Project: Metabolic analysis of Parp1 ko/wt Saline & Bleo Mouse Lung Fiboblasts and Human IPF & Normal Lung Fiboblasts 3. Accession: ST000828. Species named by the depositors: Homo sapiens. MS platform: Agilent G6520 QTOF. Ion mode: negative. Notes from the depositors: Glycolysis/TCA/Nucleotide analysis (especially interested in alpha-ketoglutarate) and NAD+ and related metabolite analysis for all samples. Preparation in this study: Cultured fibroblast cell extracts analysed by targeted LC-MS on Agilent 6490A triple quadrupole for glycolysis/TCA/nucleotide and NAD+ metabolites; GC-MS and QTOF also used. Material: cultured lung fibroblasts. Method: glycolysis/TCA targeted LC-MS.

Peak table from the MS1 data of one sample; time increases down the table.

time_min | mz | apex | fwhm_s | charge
0.89 | 882.994 | 5.5e2 | 47 | -
0.89 | 429.003 | 5.0e2 | 16 | -
0.91 | 298.996 | 7.4e2 | 6 | -
0.94 | 258.918 | 7.7e2 | 11 | -
0.96 | 316.060 | 7.8e2 | 16 | -
0.96 | 982.312 | 5.7e2 | 6 | -
0.98 | 195.034 | 6.4e2 | 5 | -
0.98 | 211.062 | 5.8e2 | 17 | -
0.98 | 276.046 | 5.4e2 | 7 | -
1.01 | 113.022 | 5.7e2 | 10 | -
1.01 | 347.086 | 5.1e2 | 9 | -
1.01 | 189.006 | 4.9e2 | 9 | -
1.03 | 151.052 | 1.0e3 | 33 | -
1.03 | 999.018 | 1.0e3 | 25 | -
1.03 | 305.014 | 9.0e2 | 12 | -
1.03 | 174.991 | 8.4e2 | 28 | -
1.03 | 960.977 | 6.3e2 | 11 | -
1.03 | 265.148 | 5.6e2 | 29 | -
1.03 | 181.002 | 5.4e2 | 6 | -
1.04 | 469.944 | 5.2e2 | 7 | -
1.09 | 347.004 | 7.3e2 | 10 | -
1.13 | 181.008 | 5.9e2 | 12 | -
1.13 | 1006.973 | 5.4e2 | 30 | -
1.14 | 1034.984 | 9.3e2 | 16 | -
1.14 | 258.918 | 8.5e2 | 5 | -
1.14 | 345.090 | 8.2e2 | 12 | -
1.14 | 340.993 | 5.0e2 | 15 | -
1.18 | 195.907 | 5.4e2 | 11 | -
1.18 | 158.082 | 5.4e2 | 20 | -
1.19 | 269.248 | 6.8e2 | 21 | -
1.19 | 158.128 | 5.2e2 | 7 | -
1.21 | 271.087 | 7.6e2 | 14 | -
1.21 | 449.094 | 7.3e2 | 8 | -
1.21 | 258.922 | 6.6e2 | 10 | -
1.21 | 176.894 | 6.1e2 | 47 | -
1.21 | 116.074 | 5.4e2 | 36 | -
1.23 | 113.020 | 9.1e2 | 17 | -
1.23 | 235.179 | 9.0e2 | 58 | -
1.23 | 316.062 | 7.3e2 | 27 | -
1.23 | 924.047 | 5.8e2 | 12 | -
1.23 | 138.019 | 5.2e2 | 40 | -
1.23 | 277.045 | 5.1e2 | 14 | -
1.23 | 984.991 | 5.1e2 | 6 | -
1.26 | 276.047 | 6.0e2 | 14 | -
1.26 | 469.945 | 5.5e2 | 9 | -
1.26 | 1015.984 | 5.4e2 | 58 | -
1.26 | 337.232 | 4.9e2 | 8 | -
1.28 | 151.053 | 9.8e2 | 11 | -
1.28 | 177.038 | 9.6e2 | 20 | -
1.28 | 305.021 | 9.4e2 | 9 | -
1.28 | 223.019 | 9.1e2 | 32 | -
1.28 | 242.174 | 6.0e2 | 7 | -
1.28 | 211.066 | 5.8e2 | 21 | -
1.28 | 322.962 | 4.9e2 | 5 | -
1.29 | 112.986 | 5.1e2 | 5 | -
1.33 | 158.124 | 5.5e2 | 13 | -
1.36 | 94.924 | 6.2e2 | 22 | -
1.36 | 725.528 | 5.1e2 | 5 | -
1.38 | 187.098 | 6.0e2 | 26 | -
1.39 | 435.078 | 7.2e2 | 5 | -
1.41 | 142.020 | 6.2e2 | 22 | -
1.41 | 276.052 | 5.4e2 | 6 | -
1.44 | 129.055 | 5.1e2 | 6 | -
1.46 | 435.083 | 8.6e2 | 13 | -
1.46 | 195.029 | 6.6e2 | 29 | -
1.47 | 277.046 | 5.9e2 | 7 | -
1.47 | 608.105 | 5.6e2 | 8 | 2
1.47 | 449.096 | 4.8e2 | 21 | -
1.49 | 195.904 | 7.7e2 | 28 | -
1.49 | 265.003 | 5.0e2 | 7 | -
1.49 | 429.008 | 4.9e2 | 14 | -
1.51 | 258.919 | 9.0e2 | 20 | -
1.51 | 112.985 | 5.4e2 | 7 | -
1.51 | 181.008 | 5.3e2 | 10 | -
1.54 | 1034.986 | 8.6e2 | 19 | -
1.54 | 209.069 | 8.0e2 | 37 | -
1.54 | 994.025 | 7.6e2 | 74 | -
1.54 | 1006.982 | 6.1e2 | 36 | -
1.54 | 481.968 | 5.0e2 | 7 | -
1.54 | 724.484 | 5.0e2 | 11 | -
1.56 | 152.932 | 1.1e3 | 27 | -
1.56 | 858.975 | 9.4e2 | 12 | -
1.56 | 183.005 | 9.3e2 | 8 | -
1.56 | 757.978 | 8.9e2 | 42 | -
1.56 | 469.940 | 8.7e2 | 8 | -
1.56 | 258.921 | 8.5e2 | 13 | -
1.56 | 1005.008 | 8.1e2 | 67 | -
1.56 | 387.014 | 8.1e2 | 9 | -
1.56 | 962.988 | 8.0e2 | 4 | -
1.56 | 1036.065 | 7.9e2 | 29 | -
1.56 | 969.005 | 7.6e2 | 41 | -
1.56 | 311.167 | 7.1e2 | 27 | -
1.56 | 303.235 | 7.0e2 | 9 | -
1.56 | 113.022 | 6.9e2 | 12 | -
1.56 | 1015.980 | 6.8e2 | 9 | -
1.56 | 345.011 | 6.8e2 | 7 | -
1.56 | 952.020 | 6.6e2 | 14 | -
1.56 | 1092.139 | 6.1e2 | 14 | -
1.56 | 582.961 | 5.9e2 | 11 | -
1.56 | 867.001 | 5.8e2 | 14 | -
1.56 | 909.996 | 5.7e2 | 32 | -
1.56 | 1022.046 | 5.1e2 | 11 | -
1.56 | 176.898 | 5.1e2 | 9 | -
1.56 | 172.139 | 5.0e2 | 12 | -
1.56 | 312.908 | 4.9e2 | 7 | -
1.57 | 250.042 | 6.2e2 | 6 | -
1.57 | 330.917 | 5.3e2 | 36 | -
1.57 | 249.971 | 4.9e2 | 7 | -
1.59 | 417.072 | 1.1e3 | 38 | -
1.59 | 151.051 | 7.6e2 | 17 | -
1.59 | 250.037 | 7.0e2 | 15 | -
1.61 | 199.168 | 8.1e2 | 27 | -
1.61 | 286.098 | 6.2e2 | 8 | -
1.62 | 621.318 | 5.2e2 | 11 | -
1.64 | 999.013 | 8.3e2 | 8 | -
1.64 | 571.494 | 5.8e2 | 6 | -
1.64 | 340.997 | 5.0e2 | 6 | -
1.66 | 347.009 | 9.4e2 | 35 | -
1.66 | 174.991 | 8.9e2 | 41 | -
1.66 | 372.300 | 7.4e2 | 6 | -
1.67 | 225.079 | 7.4e2 | 21 | -
1.67 | 1046.011 | 7.0e2 | 8 | -
1.67 | 158.126 | 6.7e2 | 8 | -
1.67 | 286.105 | 6.3e2 | 15 | -
1.67 | 197.061 | 5.4e2 | 13 | -
1.67 | 311.165 | 5.4e2 | 12 | -
1.69 | 858.980 | 6.1e2 | 9 | -
1.69 | 336.325 | 5.8e2 | 9 | -
1.69 | 469.949 | 4.9e2 | 6 | -
1.71 | 1010.020 | 7.3e2 | 24 | -
1.71 | 303.229 | 7.0e2 | 16 | -
1.71 | 603.962 | 5.9e2 | 7 | -
1.72 | 299.000 | 7.8e2 | 25 | -
1.72 | 390.126 | 5.0e2 | 8 | -
1.74 | 177.040 | 9.8e2 | 28 | -
1.74 | 137.891 | 7.6e2 | 43 | -
1.74 | 329.088 | 6.3e2 | 7 | -
1.74 | 191.020 | 5.9e2 | 13 | -
1.76 | 502.248 | 5.7e2 | 11 | -
1.76 | 155.862 | 5.3e2 | 5 | -
1.76 | 501.252 | 4.9e2 | 9 | -
1.77 | 271.083 | 9.8e2 | 16 | -
1.77 | 257.816 | 7.0e2 | 9 | -
1.77 | 191.017 | 5.3e2 | 6 | -
1.79 | 661.371 | 1.1e3 | 13 | -
1.79 | 388.129 | 1.0e3 | 13 | -
1.79 | 192.953 | 7.6e2 | 10 | -
1.79 | 486.249 | 6.5e2 | 7 | -
1.79 | 162.837 | 5.3e2 | 14 | -
1.81 | 250.041 | 9.2e2 | 13 | -
1.81 | 316.063 | 8.8e2 | 11 | -
1.81 | 329.093 | 6.3e2 | 13 | -
1.81 | 529.286 | 6.1e2 | 17 | -
1.81 | 286.910 | 6.0e2 | 14 | -
1.81 | 425.092 | 4.9e2 | 7 | -
1.82 | 472.243 | 8.0e2 | 9 | -
1.82 | 347.086 | 7.3e2 | 14 | -
1.82 | 515.277 | 6.6e2 | 27 | -
1.82 | 450.105 | 6.6e2 | 7 | -
1.82 | 192.071 | 5.1e2 | 21 | -
1.82 | 372.134 | 4.9e2 | 4 | -
1.82 | 607.376 | 4.9e2 | 20 | -
1.84 | 232.922 | 9.6e2 | 19 | -
1.84 | 209.065 | 7.1e2 | 16 | -
1.84 | 199.172 | 6.9e2 | 9 | -
1.84 | 153.867 | 6.1e2 | 27 | -
1.84 | 173.955 | 6.1e2 | 15 | -
1.84 | 489.273 | 5.5e2 | 9 | -
1.84 | 527.275 | 5.3e2 | 7 | -
1.86 | 271.087 | 7.8e2 | 11 | -
1.86 | 174.059 | 6.0e2 | 10 | -
1.86 | 209.930 | 5.7e2 | 9 | -
1.86 | 437.107 | 5.4e2 | 14 | -
1.87 | 211.063 | 6.9e2 | 11 | -
1.87 | 513.298 | 6.1e2 | 19 | -
1.89 | 629.559 | 7.5e2 | 11 | -
1.89 | 513.291 | 6.3e2 | 20 | -
1.89 | 160.842 | 5.7e2 | 16 | -
1.89 | 501.264 | 4.9e2 | 20 | -
1.91 | 487.285 | 1.0e3 | 17 | -
1.91 | 195.810 | 9.1e2 | 24 | -
1.91 | 621.319 | 8.1e2 | 13 | -
1.91 | 132.997 | 5.4e2 | 19 | -
1.94 | 439.302 | 1.0e3 | 12 | -
1.94 | 438.305 | 7.8e2 | 12 | -
1.94 | 130.088 | 6.0e2 | 27 | -
1.94 | 199.804 | 5.8e2 | 32 | -
1.97 | 232.926 | 7.6e2 | 15 | -
1.97 | 433.298 | 6.3e2 | 12 | -
1.97 | 142.019 | 6.2e2 | 11 | -
1.99 | 659.540 | 8.8e2 | 12 | -
1.99 | 472.247 | 6.1e2 | 13 | -
1.99 | 684.588 | 5.7e2 | 14 | -
1.99 | 675.529 | 5.4e2 | 8 | -
1.99 | 116.071 | 5.4e2 | 25 | -
1.99 | 390.316 | 5.4e2 | 12 | -
1.99 | 422.153 | 5.1e2 | 10 | -
1.99 | 192.960 | 5.0e2 | 12 | -
2.00 | 573.491 | 9.0e2 | 11 | -
2.00 | 651.604 | 7.7e2 | 27 | -
